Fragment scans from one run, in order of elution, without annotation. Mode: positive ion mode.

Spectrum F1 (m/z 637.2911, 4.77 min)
strong (>30%): 621.3079
medium (5-30%): 335.1760 509.1862 565.2491 620.2838 622.3073
weak (<5%): 215.1391 279.1008 453.1191 510.1959 581.2519

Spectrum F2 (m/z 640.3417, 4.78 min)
strong (>30%): 623.3151
medium (5-30%): 510.1865 511.1908 566.2502 567.2518 622.3098 640.3412
weak (<5%): 223.0511 336.1793 454.1245 455.1271

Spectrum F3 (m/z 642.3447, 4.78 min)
strong (>30%): 625.3231
medium (5-30%): 512.1876 568.2580 569.2792 624.3197 642.3499
weak (<5%): 338.1658 456.1265 457.1275 513.1970 513.2070 569.2597 625.4323

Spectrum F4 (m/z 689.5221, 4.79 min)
strong (>30%): 629.3214
medium (5-30%): 560.3875 628.3240 672.5236
weak (<5%): 69.0491 133.0850 591.5052 621.2943 680.9931

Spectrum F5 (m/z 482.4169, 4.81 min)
strong (>30%): 482.4196
medium (5-30%): 100.1126 241.1442 283.1777 353.2693 433.3311 441.2851 465.3545
weak (<5%): 57.0768 59.0534 103.0727 121.0609 137.0599 153.0542 165.0940 181.0503 209.1166 271.1454 441.3047 447.4107

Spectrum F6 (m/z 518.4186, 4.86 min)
strong (>30%): 100.1129 518.4244
medium (5-30%): 83.0832
weak (<5%): 55.0604

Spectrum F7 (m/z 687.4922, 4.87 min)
strong (>30%): 627.3177 687.4841
medium (5-30%): 645.3613 646.3060
weak (<5%): 59.0614 102.1307 627.2963 669.4218 670.4283 676.5269

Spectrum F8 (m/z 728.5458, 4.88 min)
strong (>30%): 728.5435
medium (5-30%): 100.1125
weak (<5%): 83.0868 102.1324 184.0746 277.2199

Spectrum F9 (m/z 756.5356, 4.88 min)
strong (>30%): 756.4603 756.5067 756.5615
medium (5-30%): 756.5825
weak (<5%): 756.5980 756.6298

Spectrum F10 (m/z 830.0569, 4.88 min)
strong (>30%): 830.0671
medium (5-30%): 184.0759 275.2097
weak (<5%): 354.2022

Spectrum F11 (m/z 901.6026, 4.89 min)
strong (>30%): 624.4967 901.5990
medium (5-30%): 641.5042 641.5264
weak (<5%): 88.1160 277.2105

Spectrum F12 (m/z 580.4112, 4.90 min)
strong (>30%): 580.4076
weak (<5%): 87.0423 91.0497 149.0945 165.0965 233.1910 277.2176

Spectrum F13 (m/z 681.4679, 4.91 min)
strong (>30%): 621.3096 681.4680
medium (5-30%): 509.1807 565.2482
weak (<5%): 535.2298 591.2938

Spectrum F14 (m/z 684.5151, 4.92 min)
strong (>30%): 643.2925 684.5161
medium (5-30%): 100.1128 624.3240
weak (<5%): 59.0619

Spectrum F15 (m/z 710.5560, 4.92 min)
strong (>30%): 710.5500
medium (5-30%): 88.1118 89.1156 359.2088 471.3292 693.3648 693.4702
weak (<5%): 89.0605 100.1137 121.0625 133.0851 165.0928 177.1064 193.1188 221.1399 223.2030 233.1848 277.2201 278.2225 279.2180 605.4276 622.3212 623.3196 649.4384 693.4960 708.2239 708.2710

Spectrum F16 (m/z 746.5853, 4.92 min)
strong (>30%): 746.5770
medium (5-30%): 184.0789 303.2047 574.5059 605.4878
weak (<5%): 88.1147 267.2064 342.3045

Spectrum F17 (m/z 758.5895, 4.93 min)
strong (>30%): 184.0727
medium (5-30%): 100.1116 121.0697 595.4887 617.4927 617.5208 647.4491 741.5911 756.1652

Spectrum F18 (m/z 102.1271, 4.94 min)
strong (>30%): 102.1292
medium (5-30%): 60.0465 60.0837
weak (<5%): 53.0041 74.0970

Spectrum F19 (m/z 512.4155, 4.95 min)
strong (>30%): 512.4089
medium (5-30%): 221.1398 271.1586 327.1831 327.1990 327.2098 383.2702
weak (<5%): 133.0910

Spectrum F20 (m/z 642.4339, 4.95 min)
strong (>30%): 625.4136
medium (5-30%): 105.0693 607.3903 625.3286
weak (<5%): 519.3289 568.2469

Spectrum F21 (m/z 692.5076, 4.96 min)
strong (>30%): 692.5126
weak (<5%): 245.1947

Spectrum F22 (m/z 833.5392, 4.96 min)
strong (>30%): 833.5349
medium (5-30%): 219.1763 580.3366 647.4861 648.3141 648.4999 742.4412 760.4581 773.3988 816.5206
weak (<5%): 177.0897 220.1819 362.1734 737.4329 770.5009

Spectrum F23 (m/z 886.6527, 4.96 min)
strong (>30%): 88.1126 267.2258 278.2164 385.2857 626.4981 869.5536 869.5757 869.6368
medium (5-30%): 177.1098 647.5220 767.4480 851.5181 851.6561

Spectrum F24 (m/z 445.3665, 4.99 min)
strong (>30%): 315.1835 428.3069
medium (5-30%): 107.0809 133.0850 137.0545 139.0670 165.0889 165.0997 209.1131 307.2878 316.1813 324.9935 417.3670
weak (<5%): 69.0682 193.0841

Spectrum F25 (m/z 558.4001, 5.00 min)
strong (>30%): 558.4055
medium (5-30%): 121.0647 165.0906 317.1438 475.0300
weak (<5%): 57.0740 88.1139 133.0663 133.0842 147.0837 179.0646 179.0806 277.2188

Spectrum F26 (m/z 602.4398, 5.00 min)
strong (>30%): 602.4390
medium (5-30%): 165.0891 361.1641 473.2930
weak (<5%): 121.0628 121.0981 133.0652 149.0620 149.0916 177.0886 183.0996 195.1006 223.0938 233.1892 241.1114 263.1918 267.1144 277.2195 335.2299 379.2380 455.2812

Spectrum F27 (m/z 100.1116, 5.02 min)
strong (>30%): 55.0571 83.0874 100.1141
weak (<5%): 53.0407

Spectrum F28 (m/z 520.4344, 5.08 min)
strong (>30%): 88.1129 520.4327
medium (5-30%): 88.0783 102.1293
weak (<5%): 133.0842

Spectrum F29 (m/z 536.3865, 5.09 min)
strong (>30%): 359.1912 536.3896
medium (5-30%): 281.0507 415.0396 427.2414
weak (<5%): 88.1120

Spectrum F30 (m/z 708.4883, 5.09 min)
strong (>30%): 708.4863
medium (5-30%): 88.1125 691.4567
weak (<5%): 57.0730 87.0448 89.0610 121.0606 133.0832 175.0985 177.1119 233.1887 253.1389 277.2118 279.1494 321.2361 579.3383 706.1415

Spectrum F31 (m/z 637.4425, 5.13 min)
strong (>30%): 620.2968 637.4371

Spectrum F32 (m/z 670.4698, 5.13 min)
strong (>30%): 385.2936 501.3493 653.4796
medium (5-30%): 59.0616 91.0541 119.0815 177.1066 533.3491

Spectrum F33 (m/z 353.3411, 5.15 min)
strong (>30%): 222.8071 222.9187 227.1980
medium (5-30%): 69.0789

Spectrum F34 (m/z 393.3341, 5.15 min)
strong (>30%): 149.0221 150.0264 151.0274 393.3319
medium (5-30%): 72.0919 113.1345 122.0327 280.1581
weak (<5%): 71.0858 333.0179

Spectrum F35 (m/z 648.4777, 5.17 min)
strong (>30%): 648.4849
medium (5-30%): 221.1143
weak (<5%): 277.2129

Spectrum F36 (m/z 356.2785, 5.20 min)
strong (>30%): 227.1297 356.2762
medium (5-30%): 121.0644 165.0881 233.1865 339.2434

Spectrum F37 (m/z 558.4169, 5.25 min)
strong (>30%): 558.4174
medium (5-30%): 165.0891 233.1882 317.1391 541.3776
weak (<5%): 57.0699

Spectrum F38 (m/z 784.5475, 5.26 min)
strong (>30%): 599.4993 784.5380
medium (5-30%): 313.2741
weak (<5%): 184.0703 261.1631 361.2761 766.5497

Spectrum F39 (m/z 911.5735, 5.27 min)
strong (>30%): 651.5284
medium (5-30%): 184.0681 234.1915 277.2279 894.5620 894.6379
weak (<5%): 664.4421

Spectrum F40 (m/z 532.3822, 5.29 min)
strong (>30%): 515.3521 532.3821
medium (5-30%): 277.2147 403.2322
weak (<5%): 89.0608 121.0692 133.0883 147.0821 165.0967 177.1110 221.1449 233.1810 253.1380 271.1473 321.2375

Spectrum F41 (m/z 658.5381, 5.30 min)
strong (>30%): 658.5355
medium (5-30%): 88.1120

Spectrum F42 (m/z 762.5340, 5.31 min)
strong (>30%): 762.5325
medium (5-30%): 219.1727 220.1745 633.3375 745.4735
weak (<5%): 57.0714 180.1097 184.0769 576.4932 576.5186 577.4933 621.4891 647.4883 689.3747 689.4044

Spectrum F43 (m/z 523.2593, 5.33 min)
strong (>30%): 159.0789 523.2640
medium (5-30%): 159.0208
weak (<5%): 107.0449 107.0512

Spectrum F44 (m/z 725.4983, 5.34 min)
strong (>30%): 725.4963
medium (5-30%): 643.3286
weak (<5%): 57.0718 102.1354 133.0803 149.0969 165.0899 233.1869 261.2274 277.2083 335.1425 389.3396 403.7533 413.2669 541.3735 542.4710 666.4531

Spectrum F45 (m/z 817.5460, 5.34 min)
strong (>30%): 219.1738 564.3399 817.5427
medium (5-30%): 217.1617 260.1628 346.1775 632.3243 688.4010 744.4608 782.5139
weak (<5%): 147.0847 163.1099 193.1225 203.1436 219.1533 336.1913 576.2650 688.3593 718.5089 744.4360 761.4969 782.4749

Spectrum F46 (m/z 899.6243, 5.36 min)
strong (>30%): 899.6179
weak (<5%): 100.1104

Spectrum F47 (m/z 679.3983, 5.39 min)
strong (>30%): 59.0621

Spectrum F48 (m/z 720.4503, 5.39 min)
strong (>30%): 621.3406
medium (5-30%): 100.1130 621.2919
weak (<5%): 229.1000 233.1887 599.3876

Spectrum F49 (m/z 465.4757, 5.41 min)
strong (>30%): 100.1132 430.3792 432.3609 432.3791 448.3560
medium (5-30%): 74.0943 74.1033 165.0871 345.0240 430.3537 447.3474 448.3381

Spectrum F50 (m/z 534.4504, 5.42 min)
strong (>30%): 534.4470
medium (5-30%): 88.1124 517.3495

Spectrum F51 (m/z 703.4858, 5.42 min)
strong (>30%): 703.4809
medium (5-30%): 643.2821

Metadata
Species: Rattus norvegicus
Run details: treatment: rest (no exercise); material: isolated skeletal muscle mitochondria (gastrocnemius); strain: high capacity runner (HCR); method: positive mode
Data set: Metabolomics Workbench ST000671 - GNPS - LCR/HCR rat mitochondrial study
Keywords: Metabolomics Workbench, ST000671, MS analysis
